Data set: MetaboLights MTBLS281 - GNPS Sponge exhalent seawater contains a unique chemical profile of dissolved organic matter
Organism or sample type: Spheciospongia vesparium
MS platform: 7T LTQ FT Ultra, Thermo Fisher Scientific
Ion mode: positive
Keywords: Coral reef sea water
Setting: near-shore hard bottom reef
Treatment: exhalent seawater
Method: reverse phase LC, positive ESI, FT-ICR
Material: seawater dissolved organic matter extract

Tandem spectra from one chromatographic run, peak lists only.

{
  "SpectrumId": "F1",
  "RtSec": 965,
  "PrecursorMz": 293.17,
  "mz_values": [211.064, 219.095, 220.191, 229.131, 233.175, 235.052, 247.008, 249.043, 251.106, 257.083, 260.926, 265.161, 275.026, 276.060],
  "intensity_values": [3.68, 12.52, 6.60, 3.38, 8.00, 4.71, 11.52, 9.77, 3.98, 17.25, 4.44, 7.20, 100.00, 3.38]
}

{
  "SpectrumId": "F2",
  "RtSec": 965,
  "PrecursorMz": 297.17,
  "mz_values": [209.146, 219.199, 223.102, 233.126, 234.918, 237.023, 251.062, 252.060, 255.063, 261.071, 269.154, 278.223, 279.116, 280.202],
  "intensity_values": [8.25, 3.49, 3.29, 3.32, 10.50, 9.64, 16.30, 4.32, 5.04, 16.35, 8.15, 4.97, 100.00, 6.40]
}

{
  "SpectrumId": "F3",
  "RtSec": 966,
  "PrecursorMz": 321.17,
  "mz_values": [194.047, 230.936, 233.146, 243.291, 257.130, 259.168, 261.183, 264.995, 275.029, 277.251, 285.132, 293.076, 303.150, 321.173],
  "intensity_values": [6.32, 3.28, 3.72, 4.91, 5.96, 4.60, 9.68, 5.26, 19.34, 3.23, 17.44, 5.85, 100.00, 6.30]
}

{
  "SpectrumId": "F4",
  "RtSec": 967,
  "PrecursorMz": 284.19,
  "mz_values": [149.060, 206.816, 224.179, 225.180, 226.125, 238.097, 239.003, 240.093, 242.202, 248.226, 251.863, 256.036, 266.021, 266.978],
  "intensity_values": [6.63, 5.64, 8.75, 6.49, 5.28, 16.78, 74.27, 6.49, 9.31, 17.64, 9.28, 12.03, 100.00, 36.40]
}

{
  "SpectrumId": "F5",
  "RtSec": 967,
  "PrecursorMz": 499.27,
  "mz_values": [371.210, 371.989, 421.210, 436.034, 437.109, 439.150, 439.934, 445.098, 453.069, 454.172, 455.239, 463.119, 481.120, 482.113],
  "intensity_values": [4.28, 3.40, 4.63, 4.16, 7.22, 4.03, 4.20, 3.74, 10.48, 6.48, 10.43, 23.17, 100.00, 10.12]
}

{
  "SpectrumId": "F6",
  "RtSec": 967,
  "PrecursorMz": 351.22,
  "mz_values": [225.177, 231.225, 271.212, 287.209, 289.178, 291.157, 293.085, 305.167, 306.053, 307.244, 315.163, 323.141, 333.076, 334.035],
  "intensity_values": [2.58, 3.84, 2.58, 4.27, 4.31, 3.52, 3.11, 14.86, 3.35, 3.83, 18.47, 2.35, 100.00, 5.70]
}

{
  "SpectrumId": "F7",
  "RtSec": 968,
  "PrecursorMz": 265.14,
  "mz_values": [177.058, 181.073, 191.066, 194.870, 201.037, 204.999, 207.205, 219.053, 221.159, 223.161, 229.106, 237.041, 247.098, 247.860],
  "intensity_values": [5.77, 5.80, 18.87, 3.44, 5.90, 15.91, 3.91, 50.88, 13.42, 6.90, 10.33, 13.90, 100.00, 4.92]
}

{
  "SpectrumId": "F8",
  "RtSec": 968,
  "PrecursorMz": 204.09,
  "mz_values": [93.995, 125.916, 136.008, 137.901, 140.086, 144.090, 148.140, 158.079, 160.180, 162.019, 168.007, 176.090, 186.016, 188.926],
  "intensity_values": [4.28, 60.21, 3.11, 10.32, 3.13, 7.07, 6.33, 3.59, 4.73, 6.59, 46.02, 13.32, 100.00, 4.76]
}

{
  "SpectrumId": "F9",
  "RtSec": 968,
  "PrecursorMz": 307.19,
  "mz_values": [179.023, 229.160, 233.008, 243.098, 247.111, 248.964, 261.118, 262.159, 263.143, 271.211, 279.072, 288.192, 289.063, 290.088],
  "intensity_values": [8.06, 4.13, 3.94, 6.59, 7.90, 4.63, 11.16, 3.81, 5.02, 17.36, 4.65, 3.85, 100.00, 6.95]
}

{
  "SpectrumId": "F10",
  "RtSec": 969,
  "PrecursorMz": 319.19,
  "mz_values": [219.019, 231.267, 245.112, 255.134, 259.119, 261.012, 263.057, 273.197, 275.260, 276.909, 283.151, 287.068, 291.210, 301.142],
  "intensity_values": [2.86, 3.90, 4.21, 9.77, 7.98, 3.24, 3.49, 17.98, 2.84, 2.98, 18.40, 3.03, 3.98, 100.00]
}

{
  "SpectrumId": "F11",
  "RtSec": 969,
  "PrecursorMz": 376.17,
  "mz_values": [121.982, 230.192, 284.071, 312.169, 313.228, 329.287, 330.120, 331.125, 332.204, 340.249, 348.166, 357.137, 358.118, 359.066],
  "intensity_values": [8.67, 2.12, 2.97, 100.00, 3.68, 2.21, 5.52, 6.16, 2.08, 2.82, 2.09, 12.32, 37.62, 7.68]
}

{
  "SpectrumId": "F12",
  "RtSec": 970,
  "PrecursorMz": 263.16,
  "mz_values": [147.075, 179.093, 184.993, 189.041, 201.206, 203.190, 205.166, 207.087, 217.092, 219.219, 221.126, 227.172, 235.248, 245.071],
  "intensity_values": [3.02, 3.48, 3.26, 2.77, 3.53, 10.51, 4.45, 3.23, 16.05, 2.84, 4.22, 5.49, 9.64, 100.00]
}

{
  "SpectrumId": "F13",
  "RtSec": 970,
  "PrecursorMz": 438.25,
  "mz_values": [307.148, 375.218, 392.089, 393.256, 394.233, 402.109, 403.078, 420.199, 421.125],
  "intensity_values": [11.29, 2.29, 3.12, 3.41, 4.25, 5.39, 4.20, 100.00, 10.51]
}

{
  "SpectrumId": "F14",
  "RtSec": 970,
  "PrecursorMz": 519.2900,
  "mz_values": [359.170, 373.198, 391.162, 392.085, 431.117, 455.153, 465.137, 473.312, 474.211, 475.272, 482.384, 483.121, 501.113, 502.102],
  "intensity_values": [5.69, 6.52, 20.53, 6.29, 5.30, 6.95, 5.91, 19.02, 6.11, 6.45, 6.49, 26.88, 100.00, 22.06]
}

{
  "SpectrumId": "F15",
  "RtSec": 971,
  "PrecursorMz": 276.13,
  "mz_values": [190.022, 214.250, 216.223, 218.253, 220.216, 230.060, 234.015, 240.305, 244.155, 247.962, 255.061, 257.250, 258.103, 259.243],
  "intensity_values": [8.34, 5.06, 13.33, 5.08, 6.22, 13.31, 35.16, 8.59, 6.97, 24.07, 6.26, 9.97, 100.00, 14.33]
}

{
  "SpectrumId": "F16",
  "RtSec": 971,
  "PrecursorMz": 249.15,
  "mz_values": [147.003, 171.122, 175.110, 185.093, 187.133, 189.081, 191.048, 193.058, 203.029, 205.176, 206.991, 213.039, 221.055, 231.039],
  "intensity_values": [6.15, 3.28, 5.57, 3.63, 3.35, 8.14, 3.33, 5.64, 16.69, 2.93, 7.90, 7.71, 7.86, 100.00]
}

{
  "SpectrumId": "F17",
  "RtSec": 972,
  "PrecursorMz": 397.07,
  "mz_values": [189.059, 251.110, 252.082, 253.257, 270.050, 337.144, 351.091, 353.064, 354.125, 355.102, 361.201, 378.186, 378.988, 380.033],
  "intensity_values": [5.74, 22.16, 10.49, 4.58, 4.29, 3.14, 5.62, 3.87, 16.91, 6.39, 5.33, 5.62, 100.00, 4.00]
}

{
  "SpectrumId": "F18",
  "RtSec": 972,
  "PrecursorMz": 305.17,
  "mz_values": [217.034, 227.072, 231.170, 240.985, 245.052, 247.035, 251.203, 259.089, 261.119, 263.020, 269.178, 277.054, 286.191, 287.042],
  "intensity_values": [4.52, 3.81, 3.78, 4.77, 9.21, 5.14, 3.25, 15.21, 4.06, 6.71, 13.94, 8.49, 4.78, 100.00]
}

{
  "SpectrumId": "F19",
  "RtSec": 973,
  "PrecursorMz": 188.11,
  "mz_values": [55.016, 71.905, 102.048, 103.882, 114.003, 125.924, 128.124, 132.073, 141.892, 145.952, 152.099, 159.942, 169.983, 171.144],
  "intensity_values": [12.56, 53.22, 24.98, 22.22, 48.22, 19.46, 12.98, 28.22, 10.91, 100.00, 10.11, 18.35, 76.17, 7.39]
}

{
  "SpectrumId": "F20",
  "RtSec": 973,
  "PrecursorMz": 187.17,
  "mz_values": [81.032, 83.011, 87.945, 94.964, 114.877, 124.949, 131.008, 143.009, 145.031, 145.899, 151.040, 159.020, 169.090, 172.143],
  "intensity_values": [3.78, 4.88, 4.07, 7.75, 5.02, 3.70, 3.98, 6.70, 10.94, 6.95, 34.57, 22.41, 100.00, 4.22]
}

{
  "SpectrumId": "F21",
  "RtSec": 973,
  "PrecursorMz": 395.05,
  "mz_values": [199.177, 249.201, 267.208, 289.004, 331.225, 335.238, 338.893, 349.073, 350.136, 358.240, 358.908, 376.237, 377.053, 378.032],
  "intensity_values": [3.91, 7.12, 6.86, 4.11, 11.16, 3.58, 3.88, 16.54, 5.55, 5.03, 10.85, 15.71, 100.00, 3.65]
}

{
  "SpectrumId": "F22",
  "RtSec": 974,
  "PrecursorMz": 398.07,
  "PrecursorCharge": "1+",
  "mz_values": [252.216, 298.150, 334.119, 335.257, 352.027, 353.241, 354.232, 355.215, 356.154, 362.147, 363.024, 379.245, 380.009, 380.929],
  "intensity_values": [9.92, 19.80, 71.78, 13.07, 10.49, 13.55, 7.88, 6.09, 7.01, 26.32, 8.47, 19.51, 100.00, 8.02]
}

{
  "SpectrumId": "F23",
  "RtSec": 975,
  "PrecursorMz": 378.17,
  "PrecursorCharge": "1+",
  "mz_values": [121.897, 312.169, 313.175, 314.162, 315.133, 331.163, 332.099, 333.084, 341.210, 342.175, 343.192, 359.223, 360.140, 361.093],
  "intensity_values": [10.40, 15.12, 34.64, 100.00, 4.99, 4.33, 5.46, 13.73, 3.99, 7.78, 6.18, 35.79, 52.78, 23.84]
}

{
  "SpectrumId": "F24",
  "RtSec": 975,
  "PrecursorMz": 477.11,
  "mz_values": [348.186, 349.151, 413.107, 415.194, 416.962, 422.268, 430.365, 431.149, 433.041, 440.379, 441.174, 458.152, 459.043, 460.231],
  "intensity_values": [3.54, 4.30, 8.33, 4.03, 3.59, 3.80, 3.26, 15.73, 5.01, 8.65, 14.51, 37.43, 100.00, 5.99]
}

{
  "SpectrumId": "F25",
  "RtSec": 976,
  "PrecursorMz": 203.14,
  "mz_values": [90.962, 93.008, 104.969, 119.083, 133.054, 142.983, 144.961, 146.987, 157.043, 158.970, 160.982, 174.993, 185.013],
  "intensity_values": [2.57, 4.17, 9.88, 8.30, 7.15, 4.16, 34.35, 6.15, 16.47, 4.35, 11.11, 7.72, 100.00]
}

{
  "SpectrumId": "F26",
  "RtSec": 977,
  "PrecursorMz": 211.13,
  "mz_values": [98.903, 101.039, 123.068, 124.918, 129.090, 133.028, 151.040, 154.923, 165.134, 169.002, 175.073, 183.022, 193.069, 196.046],
  "intensity_values": [14.11, 2.71, 2.13, 3.51, 2.35, 2.63, 2.95, 2.72, 6.58, 9.73, 28.00, 8.06, 100.00, 2.64]
}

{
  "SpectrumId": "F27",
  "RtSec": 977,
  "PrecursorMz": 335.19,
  "mz_values": [207.123, 231.052, 260.987, 263.020, 271.153, 275.266, 277.215, 281.260, 289.087, 299.115, 307.107, 316.320, 317.073, 318.103],
  "intensity_values": [2.89, 3.13, 3.93, 3.27, 9.51, 7.06, 4.65, 3.35, 13.13, 14.58, 4.06, 3.97, 100.00, 2.75]
}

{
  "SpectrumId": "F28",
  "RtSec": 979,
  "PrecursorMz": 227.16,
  "mz_values": [162.936, 167.080, 168.066, 171.046, 181.167, 183.187, 185.223, 191.108, 195.084, 199.067, 209.052, 209.967],
  "intensity_values": [2.83, 2.20, 2.95, 5.43, 6.49, 2.81, 7.51, 6.60, 2.07, 12.94, 100.00, 2.93]
}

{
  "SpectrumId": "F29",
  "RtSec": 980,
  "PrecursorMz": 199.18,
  "mz_values": [71.999, 73.948, 81.110, 84.029, 98.036, 99.988, 111.963, 115.107, 117.001, 153.041, 157.112, 163.131, 171.084, 181.042],
  "intensity_values": [3.29, 100.00, 2.27, 2.25, 6.49, 38.75, 3.06, 2.33, 12.16, 6.11, 8.57, 8.66, 6.56, 36.47]
}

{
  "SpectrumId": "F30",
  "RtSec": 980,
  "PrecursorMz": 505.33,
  "mz_values": [377.226, 387.235, 395.228, 440.993, 445.267, 447.310, 448.693, 450.954, 459.010, 461.356, 462.171, 469.085, 487.084, 488.209],
  "intensity_values": [8.83, 3.95, 3.87, 4.29, 5.23, 18.07, 4.18, 5.93, 6.99, 6.82, 4.14, 32.25, 100.00, 19.48]
}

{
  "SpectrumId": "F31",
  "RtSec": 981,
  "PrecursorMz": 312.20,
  "mz_values": [187.193, 192.044, 209.143, 209.974, 240.209, 253.067, 266.079, 267.066, 268.180, 276.301, 283.083, 284.128, 294.025, 295.068],
  "intensity_values": [5.51, 5.73, 5.13, 6.84, 8.09, 6.41, 24.29, 100.00, 11.60, 10.21, 5.62, 22.94, 90.19, 73.10]
}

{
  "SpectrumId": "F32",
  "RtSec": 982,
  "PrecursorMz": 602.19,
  "mz_values": [412.097, 431.185, 439.888, 457.262, 475.192, 496.939, 541.025, 556.296, 559.143, 566.152, 583.289, 584.155, 584.809, 585.421],
  "intensity_values": [21.53, 2.54, 68.95, 2.71, 3.21, 16.69, 2.71, 3.52, 2.55, 4.05, 16.17, 100.00, 5.92, 5.04]
}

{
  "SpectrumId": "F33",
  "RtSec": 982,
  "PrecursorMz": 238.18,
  "mz_values": [136.056, 163.999, 166.064, 177.019, 178.065, 192.108, 194.243, 195.914, 202.158, 203.022, 210.057, 220.046, 221.157, 223.140],
  "intensity_values": [3.85, 8.33, 7.04, 6.57, 8.00, 21.06, 8.29, 10.71, 4.17, 100.00, 10.39, 89.79, 9.53, 4.12]
}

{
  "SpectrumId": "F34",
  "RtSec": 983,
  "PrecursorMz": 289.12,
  "mz_values": [162.063, 187.125, 215.019, 227.252, 229.212, 231.098, 233.112, 243.111, 245.093, 247.190, 253.021, 261.099, 270.095, 271.041],
  "intensity_values": [4.68, 4.51, 4.72, 4.75, 8.28, 9.93, 5.32, 11.35, 6.67, 7.03, 22.28, 11.71, 11.20, 100.00]
}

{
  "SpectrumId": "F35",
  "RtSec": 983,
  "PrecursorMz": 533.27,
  "mz_values": [192.967, 200.171, 249.066, 267.009, 405.041, 473.019, 479.169, 487.074, 489.098, 497.185, 498.078, 514.172, 515.125, 516.200],
  "intensity_values": [6.73, 11.35, 35.06, 73.68, 8.12, 5.71, 10.63, 7.01, 9.24, 35.84, 7.24, 7.17, 100.00, 16.32]
}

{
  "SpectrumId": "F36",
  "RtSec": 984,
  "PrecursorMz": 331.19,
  "mz_values": [195.103, 203.043, 231.017, 235.128, 239.103, 267.235, 271.186, 273.158, 285.149, 286.132, 289.188, 295.088, 303.219, 313.109],
  "intensity_values": [3.16, 3.17, 3.48, 2.91, 3.41, 5.17, 4.70, 4.31, 25.44, 3.92, 2.85, 13.94, 10.13, 100.00]
}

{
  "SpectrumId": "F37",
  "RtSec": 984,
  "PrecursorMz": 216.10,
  "mz_values": [174.025, 187.086, 188.190, 198.080, 201.005],
  "intensity_values": [100.00, 2.12, 3.06, 7.14, 10.69]
}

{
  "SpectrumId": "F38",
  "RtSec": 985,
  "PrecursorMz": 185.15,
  "mz_values": [70.986, 83.087, 84.917, 93.004, 97.072, 107.022, 109.029, 121.098, 123.034, 142.924, 149.079, 157.006, 167.092, 170.140],
  "intensity_values": [5.92, 5.33, 9.45, 9.85, 5.34, 10.61, 16.09, 12.26, 7.96, 5.86, 100.00, 16.56, 44.38, 14.78]
}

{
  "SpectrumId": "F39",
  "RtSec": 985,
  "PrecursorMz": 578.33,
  "mz_values": [242.021, 473.016, 497.344, 515.118, 532.174, 533.091, 542.185, 543.106, 545.919, 550.097, 559.242, 560.250, 561.076, 569.513],
  "intensity_values": [8.15, 7.14, 13.48, 10.02, 9.11, 14.23, 20.86, 13.65, 9.30, 9.71, 20.18, 100.00, 47.46, 6.94]
}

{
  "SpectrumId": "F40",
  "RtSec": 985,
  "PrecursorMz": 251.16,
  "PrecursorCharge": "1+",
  "mz_values": [177.004, 179.148, 187.076, 191.036, 192.981, 195.033, 200.044, 201.139, 205.036, 207.137, 209.209, 215.204, 223.072, 233.093],
  "intensity_values": [7.92, 4.33, 3.89, 10.21, 10.11, 17.07, 17.33, 4.38, 15.38, 7.82, 8.49, 9.00, 7.21, 100.00]
}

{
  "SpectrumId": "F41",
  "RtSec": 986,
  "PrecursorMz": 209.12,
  "mz_values": [118.896, 133.067, 136.943, 149.068, 151.118, 152.992, 163.056, 165.068, 167.009, 173.075, 181.021, 191.000, 192.020, 193.983],
  "intensity_values": [4.01, 3.76, 85.79, 23.57, 4.11, 6.38, 8.25, 5.45, 14.22, 6.45, 15.73, 100.00, 4.72, 4.18]
}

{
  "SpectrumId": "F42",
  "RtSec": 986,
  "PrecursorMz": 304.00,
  "mz_values": [142.018, 151.116, 213.199, 243.178, 245.108, 257.125, 258.160, 261.242, 262.220, 267.162, 267.916, 285.162, 286.089, 287.204],
  "intensity_values": [4.44, 3.10, 2.78, 4.65, 3.85, 8.06, 4.24, 2.52, 2.74, 5.18, 100.00, 34.67, 29.10, 5.78]
}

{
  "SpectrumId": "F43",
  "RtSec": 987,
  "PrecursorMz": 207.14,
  "mz_values": [147.068, 149.057, 151.051, 161.095, 165.052, 171.056, 179.050, 188.976, 190.199],
  "intensity_values": [8.95, 2.75, 4.56, 5.29, 17.80, 4.53, 11.78, 100.00, 2.35]
}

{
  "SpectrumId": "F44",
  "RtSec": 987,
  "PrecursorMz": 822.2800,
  "mz_values": [365.176, 460.483, 531.985, 566.263, 584.101, 613.362, 623.078, 640.779, 776.000, 778.448, 785.431, 786.347, 803.347, 804.095],
  "intensity_values": [9.69, 4.32, 4.05, 4.55, 5.88, 4.42, 27.98, 21.85, 8.36, 6.22, 5.09, 8.78, 4.45, 100.00]
}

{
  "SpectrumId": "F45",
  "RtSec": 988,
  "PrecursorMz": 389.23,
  "mz_values": [153.089, 165.086, 166.055, 180.108, 181.092, 192.991, 209.048, 259.111, 297.190, 343.103, 345.134, 353.061, 357.081, 371.068],
  "intensity_values": [4.32, 4.29, 5.35, 7.72, 100.00, 15.89, 92.48, 8.04, 5.58, 8.57, 6.31, 9.48, 4.03, 61.91]
}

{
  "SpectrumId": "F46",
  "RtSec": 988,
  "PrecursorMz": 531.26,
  "mz_values": [265.301, 403.226, 449.280, 467.107, 469.167, 473.335, 485.159, 495.052, 496.055, 499.122, 503.431, 512.907, 513.408, 514.179],
  "intensity_values": [11.82, 5.44, 7.72, 6.64, 8.61, 5.43, 22.72, 36.69, 9.91, 6.40, 7.70, 100.00, 48.63, 8.87]
}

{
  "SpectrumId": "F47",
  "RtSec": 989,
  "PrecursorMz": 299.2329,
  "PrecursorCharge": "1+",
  "mz_values": [215.159, 235.208, 239.160, 241.137, 243.248, 253.113, 254.129, 255.170, 257.034, 263.096, 267.150, 271.036, 281.005, 281.994],
  "intensity_values": [5.28, 4.93, 6.03, 7.70, 7.52, 17.77, 99.02, 6.98, 9.34, 15.97, 5.10, 11.86, 100.00, 11.46]
}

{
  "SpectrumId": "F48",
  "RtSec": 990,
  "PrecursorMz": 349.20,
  "mz_values": [161.018, 175.168, 221.086, 222.100, 271.033, 285.146, 289.274, 291.184, 303.146, 304.077, 313.108, 321.303, 331.134, 332.164],
  "intensity_values": [3.27, 3.49, 5.71, 3.36, 3.11, 8.81, 6.05, 3.24, 17.69, 5.86, 15.97, 4.39, 100.00, 3.99]
}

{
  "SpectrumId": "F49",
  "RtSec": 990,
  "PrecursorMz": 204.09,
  "mz_values": [83.876, 121.948, 125.939, 138.002, 144.043, 148.193, 158.082, 162.079, 167.946, 172.120, 176.134, 185.949, 187.059, 189.045],
  "intensity_values": [2.01, 2.37, 50.68, 12.60, 4.39, 4.54, 3.56, 7.60, 31.57, 3.16, 6.67, 100.00, 6.18, 3.93]
}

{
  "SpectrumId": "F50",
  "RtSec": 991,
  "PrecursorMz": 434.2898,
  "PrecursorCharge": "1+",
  "mz_values": [307.087, 353.226, 370.747, 388.206, 389.303, 390.174, 398.102, 398.998, 406.111, 416.174, 417.025],
  "intensity_values": [24.18, 2.64, 3.12, 2.86, 100.00, 5.23, 13.70, 4.22, 3.05, 24.79, 12.92]
}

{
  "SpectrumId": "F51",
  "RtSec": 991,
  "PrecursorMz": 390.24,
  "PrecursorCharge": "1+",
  "mz_values": [179.063, 181.132, 182.103, 194.138, 209.062, 210.022, 316.301, 326.067, 344.109, 344.923, 345.996, 354.376, 372.144, 372.965],
  "intensity_values": [8.76, 55.76, 43.38, 6.67, 37.52, 53.32, 7.28, 7.89, 14.76, 10.95, 13.49, 6.50, 100.00, 24.89]
}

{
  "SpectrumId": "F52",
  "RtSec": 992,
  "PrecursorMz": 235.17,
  "mz_values": [123.110, 147.181, 160.998, 163.123, 165.071, 175.058, 176.995, 179.047, 189.020, 193.163, 199.090, 207.153, 217.048, 220.081],
  "intensity_values": [4.75, 5.88, 6.40, 3.95, 5.58, 23.44, 4.09, 29.35, 20.42, 14.66, 12.62, 15.59, 100.00, 4.47]
}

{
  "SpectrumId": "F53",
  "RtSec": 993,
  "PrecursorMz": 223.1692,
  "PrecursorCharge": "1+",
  "mz_values": [139.089, 147.070, 148.965, 151.070, 163.057, 165.008, 166.966, 173.059, 177.005, 179.148, 181.048, 187.036, 195.044, 205.040],
  "intensity_values": [5.16, 3.71, 9.07, 5.12, 84.33, 10.03, 5.58, 15.56, 34.96, 3.57, 4.06, 16.38, 4.05, 100.00]
}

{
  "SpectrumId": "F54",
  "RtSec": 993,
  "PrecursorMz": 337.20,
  "mz_values": [151.020, 191.077, 207.010, 209.088, 235.133, 249.113, 273.019, 277.146, 291.216, 301.098, 305.113, 309.042, 319.140, 319.988],
  "intensity_values": [8.34, 4.81, 12.01, 4.43, 52.88, 4.29, 4.53, 5.78, 16.22, 14.49, 18.07, 9.41, 100.00, 4.39]
}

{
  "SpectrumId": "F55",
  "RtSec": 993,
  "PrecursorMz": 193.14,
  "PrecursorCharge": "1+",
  "mz_values": [99.933, 118.963, 119.959, 175.017],
  "intensity_values": [2.35, 100.00, 57.96, 4.98]
}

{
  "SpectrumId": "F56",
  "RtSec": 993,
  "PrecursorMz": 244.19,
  "mz_values": [165.140, 170.108, 197.958, 201.202, 216.096, 226.051, 227.032],
  "intensity_values": [2.48, 2.64, 2.69, 2.22, 6.78, 32.71, 100.00]
}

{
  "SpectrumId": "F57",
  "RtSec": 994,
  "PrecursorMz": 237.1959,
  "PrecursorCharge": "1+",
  "mz_values": [146.988, 163.092, 165.058, 166.972, 173.120, 177.053, 179.013, 191.024, 192.091, 193.028, 195.013, 201.071, 209.054, 219.037],
  "intensity_values": [4.45, 5.66, 10.22, 5.29, 3.76, 13.54, 9.46, 18.98, 23.84, 4.11, 8.30, 7.40, 8.23, 100.00]
}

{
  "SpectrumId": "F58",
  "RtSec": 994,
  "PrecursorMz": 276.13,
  "mz_values": [189.894, 214.235, 216.269, 228.981, 230.098, 231.023, 231.982, 234.072, 239.954, 244.060, 248.165, 257.222, 258.057, 259.145],
  "intensity_values": [6.53, 5.73, 14.60, 7.12, 18.63, 6.35, 8.20, 80.86, 6.84, 11.54, 18.16, 8.71, 100.00, 21.01]
}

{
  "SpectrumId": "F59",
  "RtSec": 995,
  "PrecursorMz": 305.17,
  "mz_values": [205.015, 217.106, 231.036, 241.132, 242.974, 245.014, 247.134, 251.174, 259.138, 263.046, 269.199, 276.987, 287.033, 288.089],
  "intensity_values": [3.13, 3.56, 3.42, 3.77, 2.90, 7.70, 2.88, 2.58, 14.50, 3.27, 10.68, 4.32, 100.00, 3.15]
}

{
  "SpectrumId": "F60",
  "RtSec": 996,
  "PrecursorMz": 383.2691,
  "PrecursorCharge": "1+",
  "mz_values": [192.029, 255.889, 301.300, 303.210, 321.286, 323.199, 337.057, 337.955, 339.012, 347.174, 355.232, 365.074, 366.157, 367.185],
  "intensity_values": [91.80, 4.40, 6.06, 8.42, 7.99, 6.37, 14.84, 4.51, 4.81, 16.26, 5.92, 100.00, 8.89, 5.69]
}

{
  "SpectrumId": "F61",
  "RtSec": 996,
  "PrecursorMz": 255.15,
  "mz_values": [179.185, 187.101, 194.117, 194.993, 196.976, 209.094, 212.042, 213.041, 219.173, 223.108, 227.204, 236.117, 237.081, 237.977],
  "intensity_values": [6.29, 7.05, 11.94, 12.54, 7.07, 11.80, 8.59, 9.77, 12.01, 5.41, 12.50, 4.97, 100.00, 4.94]
}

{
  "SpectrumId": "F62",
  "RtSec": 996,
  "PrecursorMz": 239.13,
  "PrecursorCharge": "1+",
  "mz_values": [163.127, 178.997, 193.049, 197.133, 203.212, 220.918],
  "intensity_values": [4.52, 100.00, 3.64, 6.53, 4.48, 49.61]
}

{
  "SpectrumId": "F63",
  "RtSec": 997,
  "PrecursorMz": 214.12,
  "mz_values": [88.046, 140.825, 158.048, 168.106, 169.068, 170.050, 171.211, 172.160, 172.900, 178.044, 179.124, 186.194, 195.100, 196.091],
  "intensity_values": [9.55, 4.72, 21.06, 14.87, 5.13, 5.55, 9.39, 11.82, 23.88, 6.43, 5.03, 16.65, 7.89, 100.00]
}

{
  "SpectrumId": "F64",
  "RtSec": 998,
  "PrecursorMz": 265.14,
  "mz_values": [177.066, 191.086, 195.046, 201.208, 203.167, 205.082, 207.132, 219.029, 221.111, 223.082, 229.086, 237.156, 247.110, 248.113],
  "intensity_values": [3.99, 3.38, 3.58, 7.48, 7.69, 25.24, 3.39, 26.61, 4.82, 6.40, 13.71, 8.25, 100.00, 3.96]
}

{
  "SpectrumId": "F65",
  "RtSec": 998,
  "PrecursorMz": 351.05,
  "mz_values": [146.998, 159.031, 205.048, 205.924, 251.107, 273.175, 289.068, 291.138, 304.045, 305.172, 307.298, 315.117, 332.214, 333.052],
  "intensity_values": [3.16, 3.97, 10.08, 4.27, 8.65, 3.47, 3.59, 5.27, 3.04, 16.86, 3.07, 14.94, 28.12, 100.00]
}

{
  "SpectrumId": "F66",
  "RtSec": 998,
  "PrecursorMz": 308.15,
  "mz_values": [113.988, 139.176, 204.091, 218.145, 232.142, 242.080, 243.214, 248.216, 249.078, 266.034, 271.244, 289.211, 290.101, 291.134],
  "intensity_values": [10.64, 5.93, 100.00, 24.29, 32.67, 12.19, 6.19, 5.36, 8.01, 11.35, 5.20, 23.28, 43.87, 18.54]
}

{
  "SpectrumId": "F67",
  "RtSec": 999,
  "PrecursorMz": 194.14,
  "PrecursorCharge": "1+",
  "mz_values": [101.025, 118.971, 119.944, 120.912, 153.059, 175.988],
  "intensity_values": [2.57, 41.85, 100.00, 52.59, 2.93, 3.89]
}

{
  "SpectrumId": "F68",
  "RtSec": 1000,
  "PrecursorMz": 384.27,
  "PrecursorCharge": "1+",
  "mz_values": [192.172, 193.227, 308.281, 324.274, 338.208, 339.142, 341.228, 348.152, 349.081, 352.269, 356.119, 366.195, 367.107, 375.119],
  "intensity_values": [46.75, 42.99, 5.98, 10.33, 19.01, 15.99, 9.75, 16.86, 7.68, 6.26, 11.03, 100.00, 39.26, 9.45]
}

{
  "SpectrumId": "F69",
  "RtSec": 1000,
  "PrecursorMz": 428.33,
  "mz_values": [269.041, 340.370, 358.255, 364.314, 365.067, 382.120, 383.148, 384.297, 385.189, 386.964, 392.265, 393.108, 410.049, 411.056],
  "intensity_values": [9.16, 8.50, 8.49, 9.56, 7.40, 8.00, 8.32, 10.58, 7.42, 6.36, 11.20, 12.38, 100.00, 44.63]
}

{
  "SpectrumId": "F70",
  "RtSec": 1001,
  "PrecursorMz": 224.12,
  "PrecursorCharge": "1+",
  "mz_values": [151.059, 163.064, 163.988, 172.087, 173.049, 177.014, 177.995, 205.111, 206.058],
  "intensity_values": [4.23, 100.00, 30.40, 10.26, 4.32, 29.71, 10.57, 48.95, 20.12]
}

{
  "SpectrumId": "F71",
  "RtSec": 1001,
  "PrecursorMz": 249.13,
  "mz_values": [175.018, 176.939, 189.167, 190.939, 193.014, 199.120, 200.103, 203.137, 205.058, 206.989, 216.046, 219.090, 221.002, 231.080],
  "intensity_values": [2.52, 17.24, 5.03, 2.91, 49.49, 10.97, 100.00, 6.20, 52.69, 3.42, 2.83, 4.00, 7.28, 40.84]
}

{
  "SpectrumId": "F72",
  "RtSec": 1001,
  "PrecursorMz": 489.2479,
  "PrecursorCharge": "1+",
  "mz_values": [177.027, 200.097, 205.126, 223.005, 249.141, 266.972, 361.128, 425.182, 443.175, 445.294, 453.143, 453.911, 470.214, 471.114],
  "intensity_values": [4.31, 7.23, 3.74, 7.39, 41.19, 100.00, 4.36, 5.57, 5.14, 3.72, 12.51, 3.05, 7.64, 53.61]
}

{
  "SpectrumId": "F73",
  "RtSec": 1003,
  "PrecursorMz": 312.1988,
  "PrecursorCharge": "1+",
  "mz_values": [165.206, 234.146, 252.105, 253.314, 254.174, 256.118, 265.935, 267.082, 270.205, 271.100, 280.049, 284.211, 294.139, 295.024],
  "intensity_values": [3.91, 3.92, 6.52, 4.11, 5.49, 7.70, 8.48, 56.59, 9.47, 24.51, 5.26, 10.75, 100.00, 28.32]
}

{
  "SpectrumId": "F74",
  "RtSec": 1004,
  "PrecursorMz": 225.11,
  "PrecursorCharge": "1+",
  "mz_values": [152.051, 153.013, 163.081, 164.034, 165.007, 172.089, 173.141, 177.076, 178.048, 179.038, 205.107, 206.020, 207.023],
  "intensity_values": [3.83, 3.19, 29.47, 100.00, 78.47, 10.11, 12.44, 6.86, 33.23, 24.67, 2.18, 60.69, 43.51]
}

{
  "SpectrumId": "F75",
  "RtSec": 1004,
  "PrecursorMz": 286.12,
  "mz_values": [212.045, 216.263, 222.049, 226.071, 227.263, 239.955, 243.205, 244.154, 250.265, 257.049, 258.153, 267.242, 268.007, 269.018],
  "intensity_values": [22.14, 9.51, 11.83, 11.82, 8.07, 20.56, 13.20, 12.12, 14.29, 19.73, 11.74, 31.86, 100.00, 36.25]
}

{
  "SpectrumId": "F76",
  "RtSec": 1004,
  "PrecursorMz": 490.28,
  "mz_values": [205.003, 223.192, 224.139, 249.068, 250.062, 267.040, 268.007, 426.102, 445.143, 454.015, 455.147, 471.272, 472.171, 473.180],
  "intensity_values": [9.58, 10.68, 17.32, 38.31, 33.37, 74.46, 100.00, 7.01, 12.12, 13.11, 19.73, 35.99, 72.27, 44.34]
}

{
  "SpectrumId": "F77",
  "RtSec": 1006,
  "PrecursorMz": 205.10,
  "mz_values": [163.061, 170.969, 172.068, 177.043, 186.981],
  "intensity_values": [40.92, 2.29, 14.62, 100.00, 3.19]
}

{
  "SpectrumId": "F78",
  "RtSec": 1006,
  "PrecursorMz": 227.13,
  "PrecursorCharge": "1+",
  "mz_values": [93.041, 123.029, 147.176, 164.999, 166.005, 166.968, 171.025, 178.992, 180.934, 183.160, 185.117, 191.074, 199.108, 209.098],
  "intensity_values": [4.75, 12.74, 10.86, 30.42, 17.00, 34.33, 4.93, 5.01, 21.89, 6.22, 8.03, 8.29, 12.45, 100.00]
}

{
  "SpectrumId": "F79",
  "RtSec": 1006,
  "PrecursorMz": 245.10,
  "mz_values": [163.164, 170.943, 175.003, 185.111, 187.224, 189.091, 199.055, 201.029, 203.118, 209.184, 217.173, 226.083, 227.020, 228.065],
  "intensity_values": [7.29, 16.67, 7.58, 15.44, 8.00, 6.95, 25.59, 9.50, 52.05, 10.52, 20.65, 9.38, 100.00, 17.33]
}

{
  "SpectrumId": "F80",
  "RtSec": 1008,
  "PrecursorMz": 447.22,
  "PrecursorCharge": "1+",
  "mz_values": [163.102, 164.956, 176.966, 179.105, 205.000, 223.077, 224.107, 225.115, 383.146, 401.076, 411.215, 428.255, 429.051, 430.237],
  "intensity_values": [5.76, 6.57, 5.46, 3.36, 3.76, 100.00, 49.76, 86.43, 3.04, 6.37, 6.27, 7.21, 32.13, 3.30]
}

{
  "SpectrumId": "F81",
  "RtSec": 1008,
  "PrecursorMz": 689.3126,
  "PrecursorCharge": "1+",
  "mz_values": [435.092, 560.994, 609.298, 617.408, 625.215, 635.243, 644.461, 645.092, 652.214, 653.232, 657.294, 670.499, 671.129, 671.964],
  "intensity_values": [7.11, 6.31, 6.47, 11.81, 17.83, 11.49, 14.42, 14.76, 11.66, 17.63, 6.38, 9.04, 100.00, 11.11]
}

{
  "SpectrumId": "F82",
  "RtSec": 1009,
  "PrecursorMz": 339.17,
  "mz_values": [279.300, 296.168, 303.240, 309.195, 321.088, 323.154, 324.166, 325.123],
  "intensity_values": [2.32, 2.77, 2.50, 8.37, 18.80, 4.85, 100.00, 17.15]
}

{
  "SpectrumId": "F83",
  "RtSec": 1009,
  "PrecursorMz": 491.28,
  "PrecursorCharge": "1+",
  "mz_values": [223.119, 267.094, 269.003, 363.186, 417.270, 427.147, 429.376, 431.278, 437.169, 445.251, 447.291, 455.148, 473.139, 473.980],
  "intensity_values": [4.51, 8.80, 9.86, 10.79, 3.60, 3.74, 5.59, 4.01, 4.85, 14.51, 5.85, 31.03, 100.00, 8.77]
}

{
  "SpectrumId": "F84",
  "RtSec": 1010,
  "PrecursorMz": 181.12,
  "mz_values": [80.922, 94.932, 106.956, 108.889, 119.073, 121.005, 122.973, 124.938, 135.057, 137.049, 138.960, 145.039, 153.057, 163.077],
  "intensity_values": [4.19, 14.69, 20.09, 2.19, 3.37, 15.41, 7.84, 4.76, 100.00, 3.73, 14.61, 18.33, 6.41, 96.14]
}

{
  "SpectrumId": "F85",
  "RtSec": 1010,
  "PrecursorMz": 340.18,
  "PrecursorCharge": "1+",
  "mz_values": [267.004, 295.006, 296.268, 297.071, 309.147, 310.192, 322.083, 323.147, 324.114, 325.193, 326.241],
  "intensity_values": [3.16, 3.11, 3.13, 2.35, 2.16, 8.46, 12.50, 18.50, 52.18, 100.00, 10.52]
}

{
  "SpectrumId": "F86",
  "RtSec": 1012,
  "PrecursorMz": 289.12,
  "mz_values": [187.083, 191.169, 215.197, 225.221, 229.245, 231.147, 233.015, 243.171, 245.167, 247.141, 253.031, 261.029, 270.213, 271.117],
  "intensity_values": [5.27, 6.92, 5.13, 3.84, 9.06, 3.65, 7.76, 18.91, 3.40, 5.63, 16.37, 11.15, 18.05, 100.00]
}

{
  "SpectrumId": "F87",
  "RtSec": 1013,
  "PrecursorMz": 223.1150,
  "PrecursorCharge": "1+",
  "mz_values": [151.008, 163.035, 172.059, 177.029, 205.068],
  "intensity_values": [3.88, 100.00, 11.29, 30.10, 49.76]
}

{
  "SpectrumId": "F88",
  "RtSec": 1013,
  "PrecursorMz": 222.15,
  "mz_values": [69.955, 88.031, 115.997, 129.999, 148.107, 157.942, 163.207, 165.992, 178.177, 180.057, 194.004, 201.066, 204.130, 204.990],
  "intensity_values": [8.50, 20.26, 13.20, 23.30, 77.05, 9.55, 9.42, 7.26, 18.97, 14.40, 13.40, 7.61, 100.00, 17.90]
}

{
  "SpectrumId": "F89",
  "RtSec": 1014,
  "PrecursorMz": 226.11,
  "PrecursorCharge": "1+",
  "mz_values": [154.150, 164.003, 164.926, 166.014, 172.105, 173.094, 178.997, 180.104, 184.178, 198.150, 206.155, 208.118],
  "intensity_values": [4.02, 6.92, 38.87, 100.00, 3.67, 17.19, 8.60, 37.67, 2.19, 2.54, 5.10, 87.06]
}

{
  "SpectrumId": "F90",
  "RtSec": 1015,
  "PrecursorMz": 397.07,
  "mz_values": [137.004, 147.042, 161.162, 164.147, 175.186, 189.107, 190.094, 199.092, 201.118, 251.031, 252.177, 276.008, 378.077, 378.951],
  "intensity_values": [12.59, 7.40, 9.23, 6.85, 5.91, 23.10, 9.99, 7.47, 8.99, 77.25, 18.20, 10.33, 6.21, 100.00]
}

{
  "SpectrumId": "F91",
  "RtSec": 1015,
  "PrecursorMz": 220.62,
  "mz_values": [174.081, 175.087, 175.978, 177.049, 177.992, 179.076, 191.039, 192.067, 192.960, 201.990, 203.022, 204.149, 205.024, 206.078],
  "intensity_values": [21.81, 21.72, 15.97, 13.56, 38.72, 16.22, 17.32, 87.84, 85.99, 100.00, 80.13, 15.03, 62.11, 19.60]
}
